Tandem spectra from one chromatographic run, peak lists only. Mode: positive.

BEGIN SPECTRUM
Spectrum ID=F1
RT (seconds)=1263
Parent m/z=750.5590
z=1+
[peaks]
146.9826 [4],
147.0750 [3],
184.0739 [100],
185.0777 [20],
186.0780 [4],
222.8934 [3],
249.0102 [2],
271.7633 [3],
313.0458 [2],
382.9271 [2],
383.4615 [3],
427.2104 [2],
435.1028 [2],
495.3402 [4],
668.7722 [2],
733.7647 [3]
END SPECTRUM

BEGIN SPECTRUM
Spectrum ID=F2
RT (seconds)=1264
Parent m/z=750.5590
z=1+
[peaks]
184.0188 [100],
185.1204 [18],
361.2408 [8],
371.2601 [6],
423.3375 [6],
465.3046 [7],
496.3449 [11],
607.5230 [11],
608.6384 [16],
609.4924 [56],
625.6145 [35],
626.5737 [38],
627.5888 [9],
629.3668 [6],
635.3509 [7],
649.9119 [7],
652.6948 [7],
663.4501 [21],
665.2607 [13],
668.4141 [6],
672.0881 [9],
683.4500 [5],
689.7932 [12],
690.5305 [10],
691.7493 [32],
693.2349 [6],
697.4672 [6],
707.5561 [20],
715.4331 [13],
718.6827 [10],
729.9620 [5],
731.9066 [10],
732.6813 [38],
733.4847 [14],
737.3682 [6],
741.4399 [7]
END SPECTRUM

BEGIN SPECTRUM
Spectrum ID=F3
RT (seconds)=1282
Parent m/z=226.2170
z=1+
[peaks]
86.1191 [19],
100.1227 [20],
122.1445 [1],
123.1453 [3],
150.0597 [5],
155.1815 [1],
166.0824 [21],
167.2126 [18],
180.2078 [1],
184.0717 [3],
198.2183 [1],
208.1234 [7],
226.2182 [100]
END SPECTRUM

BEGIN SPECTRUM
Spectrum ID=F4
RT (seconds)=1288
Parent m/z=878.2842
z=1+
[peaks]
237.1054 [17],
311.1577 [3],
607.2698 [4],
828.7497 [22],
829.3902 [100]
END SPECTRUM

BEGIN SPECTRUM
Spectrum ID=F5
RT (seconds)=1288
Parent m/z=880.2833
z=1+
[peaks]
163.0609 [4],
223.0644 [4],
237.0802 [100],
238.0807 [25],
239.0766 [21],
311.0993 [5],
313.0968 [2]
END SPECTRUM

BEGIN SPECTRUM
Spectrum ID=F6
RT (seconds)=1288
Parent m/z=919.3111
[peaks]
310.3318 [17],
354.9379 [9],
492.4154 [13],
493.4116 [9],
520.4707 [9],
545.6969 [15],
551.2263 [9],
585.5166 [10],
659.4647 [12],
671.2966 [13],
694.5802 [9],
759.6312 [20],
768.6732 [49],
769.7204 [67],
789.4961 [10],
798.6245 [12],
803.2014 [11],
812.4189 [25],
814.8687 [12],
818.7118 [74],
822.8336 [16],
833.7576 [25],
834.6796 [100],
836.3107 [20],
841.8053 [9],
856.6323 [15],
858.6683 [36],
859.5215 [39],
860.7930 [47],
861.6057 [29],
864.7636 [10],
887.5991 [12],
900.9434 [38],
901.8630 [25],
902.7853 [14],
906.7302 [14]
END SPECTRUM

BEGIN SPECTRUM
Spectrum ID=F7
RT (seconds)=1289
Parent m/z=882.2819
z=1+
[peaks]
163.0611 [5],
223.0646 [3],
225.0598 [2],
237.0802 [100],
238.0808 [42],
239.0767 [53],
240.0779 [12],
241.0734 [4],
311.0996 [4],
312.0999 [3],
313.0969 [4]
END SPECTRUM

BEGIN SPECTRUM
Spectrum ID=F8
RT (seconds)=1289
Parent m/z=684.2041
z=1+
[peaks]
147.0663 [7],
149.0455 [30],
167.0561 [4],
207.0332 [8],
221.0852 [46],
223.0646 [6],
225.0438 [30],
239.0960 [15],
267.0001 [9],
281.0523 [18],
285.0109 [17],
295.1042 [3],
299.0628 [12],
324.9875 [3],
341.0190 [100],
355.0712 [70],
359.0299 [77],
400.9861 [17],
415.0373 [3],
418.9967 [5],
429.0902 [43],
475.0051 [8],
489.0576 [3]
END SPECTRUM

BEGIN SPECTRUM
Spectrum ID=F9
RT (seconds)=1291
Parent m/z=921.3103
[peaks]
309.2579 [10],
409.2897 [16],
492.5176 [11],
493.5209 [21],
533.2519 [14],
551.5809 [9],
554.4600 [20],
583.3411 [9],
595.5605 [18],
617.5939 [9],
621.4575 [18],
663.4353 [11],
750.4420 [8],
790.6923 [15],
800.7047 [9],
801.6235 [10],
817.6164 [11],
818.7744 [10],
820.8251 [26],
823.8443 [17],
835.6652 [87],
836.6216 [53],
838.5215 [19],
844.8419 [12],
846.0259 [8],
856.2528 [14],
857.0421 [14],
860.6981 [52],
861.6350 [67],
862.6075 [34],
865.8040 [27],
885.4001 [24],
889.4086 [14],
890.0239 [8],
903.7047 [100],
904.8871 [10]
END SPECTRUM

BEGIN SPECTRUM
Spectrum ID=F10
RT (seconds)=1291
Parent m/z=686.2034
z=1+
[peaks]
147.0662 [14],
149.0453 [55],
151.0423 [9],
207.0330 [14],
221.0850 [65],
222.0859 [20],
223.0809 [25],
225.0437 [45],
226.0442 [11],
227.0405 [18],
239.0961 [24],
266.9994 [10],
281.0519 [21],
282.0528 [10],
283.0495 [12],
285.0110 [24],
286.0107 [10],
287.0082 [13],
299.0625 [19],
301.0605 [10],
341.0189 [100],
342.0195 [58],
343.0166 [95],
355.0711 [65],
356.0716 [39],
357.0689 [71],
359.0299 [70],
360.0304 [44],
361.0273 [87],
400.9850 [12],
401.9869 [9],
402.9832 [24],
429.0901 [27],
430.0902 [23],
431.0881 [50],
477.0027 [11]
END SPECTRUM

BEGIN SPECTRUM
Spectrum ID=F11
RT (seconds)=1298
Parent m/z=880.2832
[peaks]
237.0332 [9],
237.9899 [3],
609.2086 [2],
819.9467 [2],
820.7538 [3],
831.1561 [100]
END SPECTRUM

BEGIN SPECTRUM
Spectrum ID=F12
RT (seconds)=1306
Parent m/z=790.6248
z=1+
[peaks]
125.0003 [4],
184.0739 [100],
185.0773 [24],
186.0781 [10]
END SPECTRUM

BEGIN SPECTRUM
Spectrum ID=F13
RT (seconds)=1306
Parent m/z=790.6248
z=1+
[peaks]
184.0503 [100],
185.0418 [24],
186.0074 [8]
END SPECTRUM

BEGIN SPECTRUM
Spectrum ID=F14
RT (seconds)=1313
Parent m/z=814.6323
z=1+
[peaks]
184.0253 [100],
753.5964 [2],
754.5815 [15],
755.5669 [7]
END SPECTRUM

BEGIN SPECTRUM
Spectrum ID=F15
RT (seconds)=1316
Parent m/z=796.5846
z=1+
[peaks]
91.0541 [2],
93.0699 [1],
95.0855 [3],
97.1012 [1],
105.0701 [2],
109.1014 [2],
111.1173 [1],
119.0860 [2],
123.1169 [1],
131.0854 [1],
133.1014 [2],
135.1170 [1],
184.0739 [25],
203.1803 [2],
227.2020 [1],
267.2688 [2],
310.3115 [1],
341.3063 [3],
358.3121 [2],
389.3080 [1],
655.5675 [44],
796.5748 [100]
END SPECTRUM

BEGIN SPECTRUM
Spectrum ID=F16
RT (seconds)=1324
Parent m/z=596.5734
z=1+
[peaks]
97.9667 [72],
173.9176 [97],
193.1384 [91],
208.0742 [90],
254.1153 [100],
267.9514 [80],
310.0931 [80],
313.9255 [96],
365.1697 [81],
436.9122 [89],
545.7504 [99]
END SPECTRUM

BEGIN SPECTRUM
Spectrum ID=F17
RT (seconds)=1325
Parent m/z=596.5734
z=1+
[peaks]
310.3064 [4],
327.2512 [4],
339.2616 [8],
353.0491 [4],
367.3231 [3],
383.3835 [3],
411.1584 [3],
412.4350 [5],
413.2306 [3],
423.2030 [3],
425.3644 [5],
448.1046 [4],
466.4126 [8],
467.3811 [14],
475.3371 [3],
478.5205 [3],
481.4481 [4],
511.2418 [7],
514.9905 [6],
517.6008 [3],
520.5303 [3],
523.1848 [35],
536.2363 [14],
537.5217 [17],
538.3654 [11],
539.2872 [8],
551.5151 [5],
553.5524 [7],
559.7726 [9],
561.3669 [6],
567.0369 [3],
577.5730 [19],
578.4012 [34],
579.5549 [100],
587.4916 [8],
588.1776 [5]
END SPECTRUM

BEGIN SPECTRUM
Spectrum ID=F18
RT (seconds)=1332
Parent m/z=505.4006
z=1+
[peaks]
121.1208 [8],
195.1019 [7],
209.2374 [7],
237.1222 [7],
239.1775 [8],
281.0603 [22],
282.8867 [8],
284.8079 [10],
299.0509 [7],
319.2200 [10],
329.1921 [10],
355.0728 [9],
375.3726 [7],
381.2064 [7],
391.3068 [10],
403.2455 [9],
407.2935 [15],
412.6513 [7],
417.2971 [21],
418.3248 [15],
420.0835 [17],
421.3068 [9],
425.8790 [7],
431.3041 [13],
445.1604 [39],
446.4222 [27],
447.3023 [29],
449.3611 [12],
461.1658 [11],
469.2598 [18],
477.4201 [10],
486.5204 [9],
487.4767 [100],
488.4646 [52],
496.9600 [98],
497.5937 [39]
END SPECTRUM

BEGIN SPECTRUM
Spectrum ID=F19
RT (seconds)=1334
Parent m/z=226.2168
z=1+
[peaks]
69.0795 [2],
100.1402 [100],
123.1496 [12],
126.1672 [6],
127.1403 [3],
136.1505 [3],
140.1855 [4],
141.1095 [48],
142.1327 [2],
150.1855 [12],
152.0777 [3],
165.1116 [3],
166.1828 [77],
167.1978 [78],
168.1663 [15],
169.1696 [10],
180.0983 [5],
208.1508 [28],
209.2126 [8]
END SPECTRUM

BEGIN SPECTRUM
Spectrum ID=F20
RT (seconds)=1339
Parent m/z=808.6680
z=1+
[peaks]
119.1384 [5],
129.8921 [6],
146.9820 [13],
182.9272 [5],
184.0740 [31],
241.7957 [5],
262.2537 [48],
283.9987 [6],
285.9956 [6],
324.9987 [6],
329.8046 [7],
393.0092 [6],
405.3016 [6],
406.1027 [5],
508.7957 [6],
531.7648 [6],
624.5669 [17],
625.5745 [100],
749.5671 [37],
758.9260 [7]
END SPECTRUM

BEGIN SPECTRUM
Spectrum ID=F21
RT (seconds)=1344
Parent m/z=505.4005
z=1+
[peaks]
207.0070 [2],
223.1144 [2],
236.8314 [2],
253.2091 [6],
275.2211 [2],
287.2360 [2],
307.1602 [3],
329.2837 [3],
333.1626 [2],
345.1550 [4],
351.3114 [4],
364.2555 [4],
375.4171 [4],
393.2824 [2],
404.0543 [3],
407.3743 [3],
411.3471 [3],
417.2894 [3],
420.1736 [3],
421.2194 [3],
428.4079 [2],
431.2230 [3],
443.2390 [3],
445.0959 [16],
445.8555 [2],
447.1517 [10],
448.0674 [4],
459.4692 [3],
461.3865 [3],
463.9875 [4],
469.1868 [10],
473.4786 [4],
487.4631 [36],
488.4094 [18],
496.9462 [50],
505.3940 [100]
END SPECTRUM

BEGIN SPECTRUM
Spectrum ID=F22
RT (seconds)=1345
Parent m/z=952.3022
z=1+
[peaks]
237.2675 [19],
311.1786 [3],
607.2081 [4],
681.2621 [7],
902.4005 [15],
903.3538 [100],
904.0347 [4]
END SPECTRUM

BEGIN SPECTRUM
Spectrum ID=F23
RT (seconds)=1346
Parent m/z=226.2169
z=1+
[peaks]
68.9997 [4],
86.1191 [100],
100.1239 [97],
122.0995 [3],
127.1597 [4],
136.1061 [4],
137.1478 [5],
140.1787 [3],
141.1225 [56],
143.1855 [2],
150.1349 [22],
155.1641 [8],
165.0918 [7],
166.1556 [85],
167.1373 [79],
180.2119 [5],
184.2280 [12],
208.1848 [33],
209.1379 [13],
210.0735 [4]
END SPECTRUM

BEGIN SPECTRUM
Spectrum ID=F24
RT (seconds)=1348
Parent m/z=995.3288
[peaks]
337.2076 [20],
388.2095 [23],
485.2908 [14],
503.2014 [15],
560.5768 [18],
572.9249 [22],
586.7938 [19],
698.4471 [16],
713.8741 [16],
721.5591 [14],
727.5363 [19],
733.2448 [19],
741.6492 [100],
742.5891 [38],
747.6729 [26],
796.0670 [21],
822.6389 [17],
828.1025 [20],
835.7288 [15],
840.5681 [22],
852.9134 [25],
854.4977 [16],
866.7114 [23],
880.3524 [25],
917.9633 [20],
934.7249 [29],
935.3760 [15],
937.5591 [92],
951.4052 [18],
952.9431 [20],
955.1013 [14],
957.7787 [17],
958.9803 [61],
961.8447 [17],
976.6208 [23],
977.8671 [75]
END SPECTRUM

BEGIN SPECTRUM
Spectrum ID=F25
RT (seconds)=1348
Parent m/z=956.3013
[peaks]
237.1796 [6],
238.0697 [3],
239.1528 [4],
905.3475 [3],
906.5128 [18],
907.3708 [100]
END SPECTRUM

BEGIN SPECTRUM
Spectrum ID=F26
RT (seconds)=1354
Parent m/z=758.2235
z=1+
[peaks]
147.0662 [16],
149.0454 [65],
167.0559 [9],
207.0331 [9],
209.0126 [2],
221.0851 [51],
223.0644 [4],
225.0437 [30],
239.0959 [15],
266.9999 [7],
281.0522 [100],
285.0107 [15],
295.1045 [3],
299.0627 [71],
324.9877 [3],
326.9671 [13],
341.0190 [73],
344.9775 [20],
355.0711 [43],
359.0298 [54],
400.9856 [5],
415.0382 [54],
429.0902 [14],
460.9529 [3],
475.0055 [7],
503.1092 [2]
END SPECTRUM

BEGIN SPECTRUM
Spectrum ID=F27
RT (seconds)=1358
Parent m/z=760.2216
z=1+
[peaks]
147.0660 [20],
149.0453 [85],
151.0415 [12],
167.0562 [8],
184.0738 [60],
207.0322 [9],
221.0850 [58],
222.0849 [14],
223.0806 [11],
225.0435 [32],
226.0440 [8],
239.0956 [16],
281.0521 [100],
282.0524 [37],
283.0495 [36],
285.0105 [14],
299.0625 [75],
300.0632 [28],
301.0600 [26],
326.9675 [9],
341.0188 [58],
342.0194 [33],
343.0164 [35],
344.9766 [11],
355.0714 [37],
356.0718 [22],
357.0688 [21],
359.0298 [40],
360.0304 [28],
361.0272 [24],
415.0368 [32],
416.0387 [31],
417.0357 [37],
429.0885 [10],
430.0893 [9],
431.0879 [8]
END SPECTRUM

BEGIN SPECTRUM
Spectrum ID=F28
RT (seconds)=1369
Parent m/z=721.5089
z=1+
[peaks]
114.1261 [40],
163.0746 [38],
180.9781 [43],
184.0739 [100],
387.1371 [79],
509.3010 [50],
669.5009 [46]
END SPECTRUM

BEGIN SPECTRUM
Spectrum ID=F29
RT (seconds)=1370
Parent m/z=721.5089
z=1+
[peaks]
255.2038 [15],
321.2822 [14],
417.3091 [11],
421.2543 [15],
438.2396 [11],
443.2947 [12],
463.1274 [12],
477.4890 [17],
491.1883 [11],
529.2526 [12],
530.3381 [11],
535.3037 [11],
547.3871 [12],
563.4254 [27],
575.4723 [14],
589.3374 [12],
591.3439 [22],
595.2886 [29],
607.6789 [17],
621.6119 [21],
633.5099 [17],
636.1882 [17],
637.2772 [11],
647.4978 [22],
658.0557 [13],
660.8732 [22],
661.5809 [90],
663.3379 [57],
675.5296 [15],
685.5259 [24],
689.3729 [14],
691.7472 [11],
702.8008 [47],
703.6559 [100],
704.3784 [34],
713.4678 [16]
END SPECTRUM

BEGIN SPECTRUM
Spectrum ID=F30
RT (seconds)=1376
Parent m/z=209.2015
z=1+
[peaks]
113.0939 [1],
124.1502 [6],
135.1140 [1],
139.0837 [10],
149.0242 [13],
151.1994 [1],
152.1588 [12],
153.1878 [6],
167.1399 [7],
168.0748 [1],
181.1604 [1],
182.2055 [18],
191.0725 [23],
209.1981 [100]
END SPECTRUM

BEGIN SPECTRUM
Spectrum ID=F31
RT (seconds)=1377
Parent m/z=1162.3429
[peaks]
265.1445 [19],
355.2321 [22],
517.2891 [23],
625.2169 [22],
681.6119 [19],
753.7811 [51],
811.8040 [22],
812.7678 [28],
835.7299 [100],
836.9392 [74],
838.2815 [56],
867.8023 [19],
869.7122 [19],
878.2813 [86],
906.1389 [22],
936.7180 [21],
939.7175 [24],
991.4611 [48],
1001.4128 [52],
1028.9916 [28],
1034.8690 [27],
1041.2958 [28],
1059.4805 [24],
1076.5093 [38],
1077.7260 [49],
1080.7714 [24],
1102.5306 [33],
1113.3575 [49],
1118.7172 [33],
1127.0978 [33],
1128.9916 [19],
1130.8313 [43],
1131.9747 [27],
1135.6748 [29],
1143.8738 [19],
1144.6803 [52]
END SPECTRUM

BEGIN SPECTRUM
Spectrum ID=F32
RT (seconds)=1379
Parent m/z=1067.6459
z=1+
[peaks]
787.3337 [14],
843.3959 [69],
899.4579 [89],
955.5204 [100],
1011.5845 [21],
1067.6307 [2]
END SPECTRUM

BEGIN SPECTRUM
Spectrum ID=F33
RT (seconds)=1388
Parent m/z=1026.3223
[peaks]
237.1196 [11],
681.2253 [3],
755.2366 [5],
975.7014 [2],
976.7582 [22],
977.4108 [100]
END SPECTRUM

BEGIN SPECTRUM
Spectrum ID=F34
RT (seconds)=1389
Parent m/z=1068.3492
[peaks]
759.5137 [4],
784.6060 [13],
787.6115 [15],
955.6855 [6],
956.6241 [13],
1011.7363 [12],
1012.6217 [100],
1050.7753 [4]
END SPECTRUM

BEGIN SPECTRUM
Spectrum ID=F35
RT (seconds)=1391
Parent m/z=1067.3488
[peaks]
839.7188 [3],
955.7954 [17],
1011.7446 [100],
1049.0168 [3],
1049.6937 [4]
END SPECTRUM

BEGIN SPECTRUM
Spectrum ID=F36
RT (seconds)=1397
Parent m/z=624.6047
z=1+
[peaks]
232.0917 [21],
233.2880 [13],
235.0310 [16],
263.1920 [18],
307.9675 [12],
309.2273 [12],
331.2746 [15],
335.8441 [12],
364.1143 [11],
365.3675 [35],
371.3272 [17],
383.4125 [20],
384.3568 [18],
463.2502 [15],
468.3262 [11],
469.2730 [12],
478.2329 [11],
494.2628 [10],
498.5747 [26],
506.4453 [13],
511.0868 [19],
537.4085 [44],
539.3448 [13],
546.5379 [18],
549.4100 [13],
550.2101 [16],
564.2960 [40],
565.2931 [15],
567.5214 [58],
568.3405 [67],
580.3898 [28],
588.6464 [24],
598.5278 [18],
606.4280 [100],
607.3453 [49],
616.0579 [22]
END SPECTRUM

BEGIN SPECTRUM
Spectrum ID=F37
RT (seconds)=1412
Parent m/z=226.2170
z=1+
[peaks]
72.0874 [5],
86.0714 [62],
100.1285 [100],
123.1277 [14],
126.0782 [4],
127.1391 [4],
140.1635 [6],
141.0812 [56],
150.0625 [15],
154.0835 [3],
155.1569 [5],
166.0901 [63],
167.1625 [67],
168.2026 [20],
180.1387 [6],
184.1635 [7],
194.2236 [2],
208.1805 [16]
END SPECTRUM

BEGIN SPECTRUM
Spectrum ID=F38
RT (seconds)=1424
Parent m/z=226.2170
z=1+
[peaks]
86.1080 [90],
100.1246 [100],
122.1299 [3],
126.1352 [3],
127.1196 [4],
136.1043 [3],
140.1696 [7],
141.1028 [52],
142.0966 [6],
150.0896 [21],
166.0653 [93],
167.1352 [73],
168.1877 [19],
169.1589 [8],
184.0854 [9],
184.9942 [3],
192.1364 [4],
198.1439 [2],
208.2353 [24],
209.1884 [12]
END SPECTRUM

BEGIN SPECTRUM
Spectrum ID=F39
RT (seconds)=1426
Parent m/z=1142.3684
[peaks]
599.9661 [22],
626.4921 [37],
656.5731 [24],
682.0773 [16],
808.1845 [28],
821.6838 [11],
858.6523 [19],
900.8013 [9],
948.8290 [23],
964.6641 [9],
967.9744 [6],
976.3132 [59],
986.0221 [4],
991.8720 [21],
1000.5107 [17],
1041.9249 [6],
1043.3032 [6],
1057.7130 [100],
1069.2026 [10],
1081.6730 [11],
1082.8347 [7],
1085.2183 [11],
1086.6187 [22],
1095.3987 [31],
1099.8455 [12],
1105.0242 [14],
1124.0281 [12],
1124.9570 [43]
END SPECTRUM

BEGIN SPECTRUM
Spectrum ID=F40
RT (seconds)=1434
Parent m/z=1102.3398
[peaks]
237.1439 [3],
757.6411 [3],
793.4951 [2],
818.7726 [5],
831.4203 [2],
977.4256 [4],
1042.4849 [4],
1052.2356 [21],
1053.3171 [100],
1066.5859 [3],
1084.0714 [4]
END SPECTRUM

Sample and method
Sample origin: Homo sapiens
Mass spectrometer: LTQ Velos ETD
Sample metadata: method: lipidomics LC-MS/MS positive mode; material: cerebrospinal fluid; clinical group: reference population (no known metabolic disease)
Study: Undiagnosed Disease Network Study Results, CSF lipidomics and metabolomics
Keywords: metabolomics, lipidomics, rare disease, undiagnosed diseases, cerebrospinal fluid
